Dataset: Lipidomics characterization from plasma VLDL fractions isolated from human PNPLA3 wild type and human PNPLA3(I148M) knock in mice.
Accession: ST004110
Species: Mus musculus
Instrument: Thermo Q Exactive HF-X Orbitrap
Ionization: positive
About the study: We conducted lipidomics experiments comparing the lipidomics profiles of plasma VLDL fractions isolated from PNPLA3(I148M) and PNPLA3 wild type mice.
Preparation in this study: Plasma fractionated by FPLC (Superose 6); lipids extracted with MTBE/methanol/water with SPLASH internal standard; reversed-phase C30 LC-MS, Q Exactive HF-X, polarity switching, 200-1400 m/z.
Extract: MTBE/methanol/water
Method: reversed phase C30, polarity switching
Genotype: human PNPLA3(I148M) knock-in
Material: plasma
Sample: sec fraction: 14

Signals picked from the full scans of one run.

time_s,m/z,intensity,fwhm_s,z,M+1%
1234,213.1096,3.8e5,396,-,-
1234,437.1934,2.2e5,129,-,-
1234,221.1012,2.2e5,255,-,-
1234,421.3519,1.8e5,243,-,-
1234,211.1440,1.6e5,5,-,-
1234,364.3052,1.3e5,9,-,-
1235,452.3582,2.1e5,23,-,-
1235,249.1556,2.1e5,227,-,-
1235,438.2275,1.9e5,5,-,-
1235,252.1812,1.8e5,8,-,-
1235,341.1117,1.8e5,68,-,-
1235,212.1394,1.7e5,10,-,-
1235,257.1360,1.5e5,10,-,-
1235,644.4949,1.5e5,9,-,-
1235,293.1720,1.5e5,14,-,-
1235,323.2189,1.3e5,6,-,-
1236,589.6035,2.8e5,102,-,-
1236,863.7107,2.0e5,4,-,-
1236,591.5655,1.6e5,11,-,-
1236,267.1567,1.6e5,11,-,-
1236,378.3210,1.4e5,12,-,-
1236,229.1047,1.3e5,10,-,-
1236,264.1811,1.2e5,9,-,-
1237,285.1670,2.7e5,73,-,-
1237,279.1815,2.2e5,152,-,-
1237,202.1437,1.7e5,62,-,-
1237,408.3323,1.6e5,17,-,-
1237,323.1824,1.5e5,19,-,-
1237,360.3236,1.2e5,5,-,-
1238,344.1761,3.7e5,211,-,-
1238,301.1260,1.3e5,19,-,-
1240,986.8899,2.9e5,154,-,-
1240,628.4998,1.5e5,15,-,-
1240,265.1267,1.3e5,10,-,-
1240,282.1919,1.2e5,10,-,-
1240,686.6558,1.1e5,5,-,-
1240,289.1621,2.3e5,268,-,-
1240,384.3473,1.8e5,59,-,-
1240,240.1081,1.6e5,13,-,-
1240,943.7167,1.5e5,4,-,-
1240,286.2376,1.4e5,18,-,-
1240,691.6120,1.3e5,13,-,-
1240,229.1913,1.2e5,8,-,-
1241,483.2720,2.1e5,104,-,-
1241,801.4944,1.6e5,14,-,-
1241,421.3516,1.5e5,4,-,-
1241,430.3641,1.4e5,4,-,-
1241,279.1442,1.4e5,20,-,-
1241,238.1162,1.3e5,5,-,-
1241,281.2335,1.3e5,12,-,-
1241,311.2078,1.2e5,8,-,-
1242,739.5722,3.3e5,190,-,-
1242,908.7711,3.2e5,5,1,68
1242,917.7000,2.7e5,4,-,-
1242,224.7781,1.6e5,12,-,-
1242,224.1877,1.3e5,4,-,-
1242,262.0503,1.3e5,14,-,-
1242,224.1943,1.2e5,4,-,-
1243,794.7222,4.3e5,8,1,48
1243,659.6046,2.3e5,103,-,-
1243,668.6166,1.6e5,8,-,-
1243,496.3847,1.4e5,14,-,-
1244,882.7552,2.0e5,5,-,-
1244,766.7175,1.8e5,17,-,-
1244,271.1764,1.8e5,21,-,-
1244,311.1444,1.6e5,9,-,-
1244,337.1603,1.6e5,11,-,-
1245,268.1021,2.0e5,161,-,-
1245,743.6781,1.8e5,25,-,-
1245,228.1456,1.5e5,4,-,-
1245,444.3237,1.4e5,5,-,-
1246,301.1621,2.2e5,186,-,-
1246,261.2424,1.9e5,23,-,-
1246,972.8016,1.8e5,4,-,-
1246,210.0985,1.7e5,54,-,-
1246,421.3644,1.6e5,5,-,-
1246,248.1121,1.4e5,5,-,-
1247,679.6353,1.8e5,90,-,-
1247,272.1548,3.1e5,217,-,-
1247,867.6836,2.8e5,5,1,72
1247,212.1492,2.3e5,469,-,-
1247,211.6843,1.4e5,3,-,-
1248,891.7772,1.9e5,7,-,-
1249,934.7870,2.9e5,5,1,60
1249,954.8136,2.9e5,5,-,-
1249,227.1869,2.8e5,471,-,-
1249,221.1759,2.1e5,25,-,-
1249,283.2129,2.1e5,150,-,-
1249,421.3515,1.8e5,7,-,-
1249,211.1440,1.7e5,8,-,-
1250,870.7552,4.3e5,5,1,64
1250,966.8284,3.9e5,5,-,-
1250,965.8280,3.6e5,5,-,-
1250,224.9423,3.0e5,4,-,-
1250,293.2698,3.0e5,65,-,-
1250,224.6982,2.8e5,7,-,-
1250,1055.8958,2.2e5,4,-,-
1250,240.1706,2.0e5,118,-,-
1250,761.6707,1.7e5,21,-,-
1251,599.5039,4.0e5,5,-,-
1251,344.2279,3.4e5,140,-,-
1251,952.8159,3.3e5,6,-,-
1251,913.7975,2.7e5,6,-,-
1251,266.1965,2.1e5,12,-,-
1251,226.1298,2.1e5,113,-,-
1251,212.1396,2.1e5,8,-,-
1251,372.2802,2.0e5,36,-,-
1251,311.1826,1.9e5,16,-,-
1251,278.1601,1.8e5,19,-,-
1251,281.1597,1.7e5,34,-,-
1251,214.1801,1.7e5,20,-,-
1251,207.1492,1.6e5,27,-,-
1252,218.4452,4.1e5,6,-,-
1252,1029.8830,4.0e5,5,1,86
1252,993.7816,3.9e5,8,1,80
1252,991.7689,3.6e5,4,-,-
1252,363.3103,3.4e5,97,-,-
1252,309.2278,3.0e5,99,-,-
1252,235.1301,2.8e5,479,-,-
1252,885.7732,2.6e5,5,-,-
1252,785.6880,2.6e5,24,-,-
1252,265.0907,2.5e5,82,-,-
1252,388.2542,2.5e5,285,-,-
1252,765.7199,2.3e5,11,-,-
1252,686.6570,2.2e5,12,-,-
1252,338.2175,2.1e5,36,-,-
1252,373.1832,2.0e5,51,-,-
1252,644.4951,2.0e5,8,-,-
1252,248.1869,1.9e5,18,-,-
1252,222.1348,1.8e5,85,-,-
1252,231.1198,1.8e5,18,-,-
1252,438.2276,1.7e5,17,-,-
1252,313.1984,1.5e5,10,-,-
1252,215.1754,1.4e5,21,-,-
1252,297.2032,1.3e5,7,-,-
1253,927.8083,3.4e5,9,-,-
1253,287.1465,2.9e5,24,-,-
1253,266.1474,2.7e5,23,-,-
1253,261.1961,2.4e5,23,-,-
1253,647.6273,2.4e5,60,-,-
1253,294.1551,2.3e5,198,-,-
1253,239.0802,2.1e5,87,-,-
1253,325.1982,2.0e5,417,-,-
1253,244.1405,1.9e5,28,-,-
1253,420.3319,1.6e5,166,-,-
1253,341.2297,1.6e5,8,-,-
1253,1071.9409,1.5e5,7,-,-
1253,321.2641,1.3e5,7,-,-
1254,229.1993,3.5e5,372,-,-
1254,269.1721,2.5e5,54,-,-
1254,378.3206,2.5e5,6,-,-
1254,217.1200,1.8e5,11,-,-
1254,209.1649,1.8e5,24,-,-
1255,858.7553,2.3e5,3,-,-
1255,313.9962,2.3e5,144,-,-
1255,381.1495,2.1e5,115,-,-
1255,584.4738,2.0e5,15,-,-
1255,469.3934,2.0e5,13,-,-
1255,365.1922,2.0e5,22,-,-
1255,220.1057,1.3e5,6,-,-
1256,1019.8427,4.3e5,5,1,62
1256,369.2977,2.0e5,16,-,-
1257,808.7394,2.8e5,8,1,55
1257,837.5910,1.3e5,16,-,-
1258,943.7181,3.5e5,4,1,66
1258,910.7869,3.3e5,13,1,68
1258,259.1400,2.8e5,243,-,-
1258,343.2242,2.1e5,185,-,-
1258,230.6916,2.0e5,4,-,-
1258,771.6696,1.8e5,8,-,-
1258,204.1241,1.7e5,6,-,-
1258,320.2557,1.7e5,3,-,-
1259,319.2843,2.3e5,156,-,-
1259,240.1454,1.9e5,11,-,-
1259,668.6178,1.8e5,9,-,-
1259,311.2557,1.8e5,13,-,-
1259,430.3643,1.7e5,11,-,-
1259,331.2091,1.6e5,12,-,-
1259,689.6927,1.4e5,12,-,-
1259,325.2601,1.4e5,11,-,-
1260,202.1438,2.1e5,11,-,-
1260,483.2719,1.9e5,16,-,-
1260,457.2773,1.9e5,20,-,-
1260,452.3583,1.6e5,14,-,-
1261,967.8073,4.0e5,5,-,-
1261,759.6736,2.6e5,67,-,-
1261,313.1167,2.5e5,154,-,-
1261,385.2926,1.8e5,15,-,-
1261,761.6722,1.7e5,11,-,-
1261,323.1825,1.6e5,8,-,-
1261,686.4397,1.6e5,13,-,-
1262,283.2243,3.2e5,219,-,-
1262,891.7423,2.8e5,5,1,71
1262,204.1595,1.6e5,18,-,-
1262,979.7725,1.5e5,4,-,-
1262,215.1755,1.4e5,13,-,-
1262,406.3108,2.3e5,5,-,-
1262,409.1983,2.1e5,90,-,-
1262,931.8085,2.0e5,4,-,-
1262,425.2871,1.9e5,14,-,-
